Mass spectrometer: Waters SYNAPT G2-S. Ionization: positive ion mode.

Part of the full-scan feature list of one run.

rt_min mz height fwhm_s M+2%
1.99 269.111 5.0e3 21 -
1.99 211.108 4.9e3 17 -
1.99 156.077 3.8e3 29 -
1.99 110.072 3.3e3 24 -
1.99 160.076 2.8e3 34 -
1.99 172.097 2.5e3 34 -
1.99 155.071 2.3e3 26 -
1.99 238.107 2.2e3 34 -
1.99 194.081 1.9e3 38 -
1.99 178.087 1.4e3 26 -
1.99 234.078 1.4e3 29 -
2.05 123.044 4.7e3 21 -
2.05 181.046 4.1e3 24 -
2.05 164.071 3.5e3 16 -
2.14 227.139 4.5e3 17 -
2.14 154.087 4.4e3 29 -
2.14 173.130 4.3e3 29 -
2.14 425.142 3.5e3 46 -
2.14 252.085 3.3e3 17 -
2.14 273.093 2.3e3 21 -
2.14 210.076 2.0e3 41 -
2.20 290.196 4.2e3 26 -
2.20 121.065 4.1e3 29 -
2.20 181.086 4.0e3 22 -
2.20 119.050 4.0e3 33 -
2.20 429.172 4.0e3 46 -
2.20 135.081 3.6e3 71 -
2.20 185.117 3.5e3 29 -
2.20 423.127 3.2e3 22 -
2.20 205.122 2.6e3 34 -
2.20 164.038 2.3e3 29 -
2.28 439.156 4.0e3 34 -
2.28 337.091 3.9e3 33 -
2.28 177.112 3.8e3 36 -
2.28 161.096 3.6e3 46 -
2.28 155.086 2.9e3 24 -
2.28 133.065 2.6e3 50 -
2.28 145.065 2.5e3 36 -
2.28 193.086 2.2e3 53 -
2.28 180.102 2.2e3 70 -
2.28 151.112 1.7e3 99 -
2.34 165.070 2.9e3 38 -
2.42 115.055 4.9e3 33 -
2.42 128.063 4.8e3 16 -
2.42 229.105 4.6e3 33 -
2.42 397.148 3.7e3 12 -
2.42 415.156 2.7e3 46 -
2.42 301.117 2.2e3 50 -
2.42 209.154 2.0e3 49 -
2.42 313.162 1.3e3 37 -
2.48 183.101 4.2e3 49 -
2.48 179.107 4.1e3 24 -
2.48 137.096 2.8e3 17 -
2.48 365.120 2.8e3 24 -
2.48 219.101 2.3e3 34 -
2.48 279.144 2.1e3 29 -
2.54 427.193 4.8e3 29 -
2.54 195.063 3.3e3 20 -
2.54 441.172 2.8e3 29 -
2.54 244.098 1.5e3 37 -
2.54 417.172 1.4e3 32 -
2.54 277.142 1.4e3 140 -
2.54 153.091 1.3e3 46 -
2.54 245.078 1.0e3 62 -
2.62 107.086 5.0e3 20 -
2.62 311.146 4.9e3 71 -
2.62 195.138 4.6e3 20 -
2.62 235.131 4.5e3 17 -
2.62 121.102 4.1e3 37 -
2.62 453.135 3.4e3 25 -
2.62 371.131 3.2e3 58 -
2.62 471.181 2.7e3 24 -
2.62 195.101 2.7e3 32 -
2.62 205.085 2.4e3 34 -
2.62 379.172 2.1e3 32 -
2.62 453.172 2.1e3 53 -
2.62 242.080 2.1e3 29 -
2.62 299.146 1.8e3 34 -
2.62 177.091 1.8e3 62 -
2.62 255.119 1.8e3 41 -
2.62 295.115 1.6e3 37 -
2.62 125.096 1.4e3 32 -
2.62 355.172 1.3e3 53 -
2.62 187.148 7.4e2 66 -
2.68 393.116 4.3e3 25 -
2.68 189.091 4.3e3 46 -
2.68 405.114 4.0e3 17 -
2.68 489.192 3.9e3 20 -
2.68 346.131 2.8e3 25 -
2.68 279.093 2.6e3 140 -
2.68 199.147 2.4e3 17 -
2.68 353.157 2.3e3 41 -
2.68 298.071 1.4e3 25 -
2.68 428.159 1.2e3 91 -
2.76 211.094 4.3e3 37 -
2.76 260.091 3.5e3 20 -
2.76 207.138 3.0e3 17 -
2.76 229.086 2.8e3 22 -
2.76 259.096 2.2e3 20 -
2.76 597.178 1.8e3 37 -
2.82 163.112 2.3e3 54 -
2.82 201.164 2.2e3 32 -
2.82 312.124 2.2e3 36 -
2.82 161.133 1.3e3 69 -
2.90 157.102 5.1e3 15 -
2.90 280.117 4.7e3 37 -
2.90 297.131 3.9e3 29 -
2.90 253.105 3.5e3 20 -
2.90 351.143 2.6e3 54 -
2.90 321.168 2.1e3 32 -
2.90 223.131 2.1e3 25 -
2.90 283.152 1.9e3 37 -
2.90 339.142 1.8e3 37 -
2.90 296.153 1.6e3 29 -
2.90 323.147 1.6e3 42 -
2.90 181.123 1.2e3 20 -
2.96 469.202 2.9e3 20 -
2.96 445.169 2.2e3 41 -
2.96 325.161 2.0e3 37 -
2.96 339.177 1.9e3 57 -
2.96 251.088 1.7e3 44 -
2.96 113.987 1.4e3 33 -
2.96 395.206 1.1e3 24 -
2.96 289.105 1.0e3 29 -
2.96 423.129 7.7e2 45 -
3.02 230.079 3.3e3 29 -
3.02 289.088 2.7e3 33 -
3.02 194.118 2.1e3 25 -
3.02 123.117 1.8e3 20 -
3.02 251.162 1.6e3 29 -
3.02 307.151 1.4e3 24 -
3.02 222.112 1.4e3 32 -
3.02 426.179 1.3e3 32 -
3.02 408.132 7.5e2 40 -
3.10 211.132 4.8e3 25 -
3.10 253.142 4.1e3 44 -
3.10 455.224 2.2e3 45 -
3.10 217.123 1.8e3 83 -
3.10 221.154 1.3e3 54 -
3.10 182.058 8.1e2 45 -
3.16 235.133 4.2e3 20 -
3.16 311.183 3.9e3 17 -
3.16 243.120 1.6e3 17 -
3.24 265.143 4.7e3 25 -
3.24 365.120 3.2e3 25 -
3.24 411.164 2.9e3 17 -
3.24 221.117 2.8e3 32 -
3.24 415.098 9.6e2 29 -
3.24 349.163 6.9e2 24 -
3.24 381.189 6.2e2 25 -
3.24 100.957 6.2e2 57 -
3.29 337.163 3.8e3 25 -
3.29 231.099 3.6e3 25 -
3.29 173.133 3.5e3 17 -
3.29 465.169 3.0e3 17 -
3.29 219.138 3.0e3 20 -
3.29 252.125 2.5e3 28 -
3.29 249.148 1.6e3 37 -
3.29 203.143 1.1e3 98 -
3.29 141.959 9.0e2 73 -
3.29 115.965 7.2e2 44 -
3.29 158.961 5.1e2 49 -
3.38 374.254 2.6e3 37 -
3.38 149.060 2.6e3 15 -
3.38 181.063 2.3e3 40 -
3.38 327.105 2.2e3 28 -
3.38 297.167 2.1e3 57 -
3.38 273.167 2.0e3 17 -
3.38 293.172 1.5e3 32 -
3.38 117.935 6.6e2 24 -
3.43 165.091 4.9e3 12 -
3.43 424.165 4.4e3 15 -
3.43 335.147 4.1e3 20 -
3.43 401.117 3.2e3 20 -
3.43 247.094 3.0e3 20 -
3.43 229.141 1.9e3 24 -
3.43 383.169 1.8e3 20 -
3.43 261.148 1.1e3 32 -
3.43 348.148 9.9e2 32 -
3.43 429.112 7.3e2 32 -
3.43 112.956 5.8e2 49 -
3.49 293.137 4.8e3 40 -
3.49 409.146 4.5e3 20 -
3.49 175.149 4.0e3 12 -
3.49 269.136 3.4e3 36 -
3.49 431.187 1.7e3 45 -
3.49 263.127 1.6e3 45 -
3.49 233.154 1.4e3 65 -
3.49 255.158 1.1e3 45 -
3.49 141.984 5.1e2 25 -
3.57 447.197 2.2e3 32 -
3.57 257.081 1.5e3 28 -
3.57 309.167 1.4e3 61 -
3.57 125.097 1.0e3 45 -
3.63 295.116 3.8e3 25 -
3.63 401.141 2.3e3 42 -
3.63 190.933 1.3e3 52 -
3.63 125.987 1.0e3 73 -
3.63 297.129 8.4e2 20 -
3.63 427.228 8.1e2 28 -
3.71 365.120 4.8e3 29 -
3.71 393.118 4.6e3 17 -
3.71 379.138 4.5e3 37 -
3.71 211.075 4.0e3 20 -
3.71 397.147 2.3e3 37 -
3.71 231.137 2.1e3 24 -
3.71 301.074 1.7e3 29 -
3.71 170.997 1.2e3 29 -
3.71 305.136 1.2e3 32 -
3.71 267.157 1.2e3 32 -
3.71 171.149 5.5e2 40 -
3.77 146.060 4.4e3 22 -
3.77 231.100 4.0e3 17 -
3.77 213.127 3.7e3 37 -
3.77 203.107 3.4e3 17 -
3.77 149.096 3.4e3 17 -
3.77 172.976 3.1e3 29 -
3.77 197.133 3.1e3 12 -
3.77 211.112 2.9e3 12 -
3.77 333.132 2.9e3 20 -
3.77 303.090 2.7e3 25 -
3.77 319.062 2.4e3 12 -
3.77 142.078 2.2e3 25 -
3.77 301.143 2.1e3 15 -
3.77 243.138 1.9e3 25 -
3.77 349.073 1.7e3 25 -
3.77 179.054 1.5e3 50 -
3.77 394.195 1.4e3 29 -
3.77 385.184 1.0e3 24 -
3.77 167.975 9.3e2 24 -
3.85 473.199 5.0e3 15 -
3.85 165.055 4.2e3 24 -
3.85 223.096 3.1e3 24 -
3.85 313.162 3.0e3 17 -
3.85 421.115 2.0e3 37 -
3.85 497.126 1.3e3 24 -
3.85 507.241 1.2e3 20 -
3.85 273.111 1.1e3 15 -
3.91 189.091 5.0e3 29 -
3.91 263.089 3.8e3 25 -
3.91 443.154 3.6e3 20 -
3.91 121.029 3.5e3 12 -
3.91 211.132 2.7e3 34 -
3.91 215.107 2.4e3 46 -
4.05 211.111 5.0e3 20 -
4.05 152.062 5.0e3 20 -
4.05 229.122 4.8e3 12 -
4.05 121.065 3.5e3 20 -
4.05 167.086 3.1e3 16 -
4.05 409.634 3.1e3 24 -
4.05 209.132 2.3e3 24 -
4.05 185.132 1.9e3 25 -
4.05 174.013 1.5e3 58 -
4.05 318.055 8.5e2 22 -
4.11 204.087 3.8e3 12 -
4.11 267.098 3.6e3 13 -
4.11 328.106 3.0e3 29 -
4.11 201.049 2.5e3 54 -
4.11 271.152 2.2e3 32 -
4.11 303.055 1.4e3 17 -
4.19 326.196 4.3e3 25 -
4.19 297.167 3.2e3 49 -
4.19 423.124 3.1e3 25 -
4.19 523.252 1.4e3 29 -
4.19 339.141 1.3e3 46 -
4.19 235.096 1.3e3 25 -
4.25 358.222 4.4e3 20 -
4.25 473.199 4.1e3 42 -
4.25 159.039 3.7e3 17 -
4.25 433.080 3.5e3 17 -
4.25 455.187 3.3e3 34 -
4.25 257.117 3.2e3 61 -
4.25 261.148 3.2e3 17 -
4.25 469.063 3.1e3 25 -
4.25 203.047 3.0e3 17 -
4.25 358.049 2.7e3 17 -
4.25 430.033 2.7e3 12 -
4.25 402.039 2.6e3 12 -
4.25 229.053 2.5e3 17 -
4.25 269.117 2.4e3 32 -
4.25 279.158 2.1e3 32 -
4.25 319.152 2.1e3 22 -
4.25 182.058 1.1e3 42 -
4.25 448.045 8.1e2 24 -
4.33 221.115 4.9e3 17 -
4.39 409.147 4.2e3 20 -
4.39 313.161 1.3e3 33 -
4.45 385.147 5.0e3 24 -
4.45 219.138 2.3e3 36 -
4.45 123.081 2.0e3 24 -
4.45 165.128 1.8e3 42 -
4.45 132.081 1.0e3 29 -
4.53 317.138 3.8e3 20 -
4.53 631.193 3.4e3 46 -
4.53 158.073 2.6e3 25 -
4.53 837.264 2.4e3 34 -
4.53 147.117 2.4e3 20 -
4.53 193.159 1.3e3 24 -
4.59 387.162 5.0e3 29 -
4.59 507.081 3.6e3 20 -
4.59 409.182 3.1e3 53 -
4.59 291.031 2.6e3 29 -
4.59 211.132 2.3e3 20 -
4.59 138.034 1.9e3 29 -
4.59 115.039 1.9e3 17 -
4.59 233.152 1.8e3 20 -
4.59 217.044 1.7e3 42 -
4.59 223.094 1.6e3 32 -
4.59 473.078 1.6e3 41 -
4.59 137.060 1.1e3 53 -
4.59 313.109 7.1e2 40 -
4.59 281.136 6.6e2 36 -
4.59 409.219 6.4e2 49 -
4.67 281.076 4.8e3 25 -
4.67 235.133 4.6e3 22 -
4.67 354.227 3.3e3 17 -
4.67 223.073 2.8e3 20 -
4.67 227.126 2.6e3 33 -
4.67 413.265 2.4e3 48 -
4.67 445.147 2.3e3 22 -
4.67 545.181 1.8e3 20 -
4.67 189.128 1.1e3 37 -
4.67 451.155 8.0e2 28 -
4.67 479.092 6.2e2 37 -
4.73 333.130 5.0e3 13 -
4.73 175.112 3.9e3 25 -
4.73 147.080 3.7e3 17 -
4.73 231.137 3.4e3 17 -
4.73 435.068 3.3e3 12 -
4.73 167.086 1.4e3 24 -
4.73 370.224 1.4e3 20 -
4.73 207.137 1.2e3 44 -
4.73 165.071 1.1e3 17 -
4.73 261.112 5.7e2 49 -
4.81 279.120 1.7e3 20 -
4.81 229.141 1.3e3 15 -
4.81 445.135 1.1e3 24 -
4.81 245.153 4.4e2 32 -
4.87 257.078 4.8e3 12 -
4.87 411.198 4.5e3 12 -
4.87 243.100 2.9e3 20 -
4.87 356.241 1.8e3 29 -
4.87 395.253 1.2e3 25 -
4.87 323.182 1.0e3 40 -
4.87 114.972 6.5e2 89 -
4.87 469.204 4.7e2 25 -
4.87 201.956 4.6e2 56 -
4.92 307.115 3.8e3 15 -
4.92 137.988 2.6e3 114 -
4.92 373.147 1.2e3 16 -
4.92 161.060 1.0e3 25 -
4.92 218.928 9.8e2 56 -
4.92 130.967 8.7e2 89 -
4.92 171.149 7.5e2 93 -
4.92 225.110 6.6e2 28 -
4.92 309.168 4.6e2 41 -
4.92 122.028 4.0e2 36 -
5.00 165.091 4.9e3 28 -
5.00 223.169 2.9e3 28 -
5.00 281.172 2.8e3 33 -
5.00 190.933 1.6e3 72 -
5.00 140.069 1.5e3 97 -
5.00 371.204 9.2e2 16 -
5.00 205.159 8.3e2 20 -
5.00 167.917 6.1e2 40 -
5.00 471.184 5.1e2 32 -
5.00 214.916 4.1e2 20 -
5.06 289.102 3.9e3 16 -
5.06 417.239 3.6e3 20 -
5.06 233.076 3.5e3 20 -
5.06 149.097 2.3e3 21 -
5.06 125.987 1.2e3 106 -
5.06 251.164 1.1e3 12 -
5.06 318.226 1.1e3 36 -
5.06 167.107 9.8e2 25 -
5.06 109.066 9.0e2 36 -
5.06 158.962 7.8e2 85 -
5.06 411.236 7.6e2 21 -
5.06 445.144 4.5e2 45 -
5.06 250.899 4.3e2 36 -
5.14 181.085 2.4e3 25 -
5.14 159.957 1.1e3 163 -
5.14 115.965 8.5e2 92 -
5.14 191.941 6.6e2 85 -
5.14 142.967 6.6e2 68 -
5.14 214.986 3.9e2 23 -
5.14 365.191 3.2e2 28 -
5.20 403.135 5.1e3 23 -
5.20 443.128 4.1e3 13 -
5.20 452.077 2.1e3 20 -
5.20 219.059 2.1e3 16 -
5.20 223.094 1.8e3 16 -
5.20 447.154 1.2e3 50 -
5.20 236.939 9.6e2 60 -
5.20 136.931 7.6e2 40 -
5.20 467.188 6.9e2 68 -
5.20 209.939 6.4e2 61 -
5.20 110.009 4.5e2 33 -
5.20 267.098 4.4e2 25 -
5.20 156.043 3.9e2 40 -
